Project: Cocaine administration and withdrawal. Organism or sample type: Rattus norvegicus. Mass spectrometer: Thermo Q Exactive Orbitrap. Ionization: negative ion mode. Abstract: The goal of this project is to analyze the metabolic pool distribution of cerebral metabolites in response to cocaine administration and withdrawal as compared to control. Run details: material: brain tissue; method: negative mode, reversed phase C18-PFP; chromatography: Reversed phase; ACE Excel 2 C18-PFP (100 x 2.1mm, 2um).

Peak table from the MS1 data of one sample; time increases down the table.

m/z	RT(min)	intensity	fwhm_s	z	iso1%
396.2	6.02	4.8e4	4	-	-
978.9	6.06	3.8e4	3	-	-
417.3	6.06	7.2e4	2	1	29
716.6	6.07	6.1e4	13	-	-
536.5	6.11	8.2e4	12	-	-
888.4	6.11	6.0e4	11	-	-
409.4	6.12	1.5e5	4	-	-
716.0	6.12	3.9e4	5	-	-
925.2	6.13	1.4e5	5	1	73
410.4	6.14	4.8e4	4	1	29
717.6	6.14	4.6e4	17	-	-
936.1	6.15	5.7e4	3	-	-
687.6	6.16	1.5e5	10	1	45
810.7	6.17	4.3e4	13	-	-
863.4	6.21	8.5e4	6	-	-
864.2	6.21	8.0e4	4	1	17
281.3	6.22	9.1e4	3	1	19
902.3	6.22	5.6e4	7	-	-
874.6	6.22	5.2e4	3	-	-
400.9	6.26	5.4e4	4	1	8
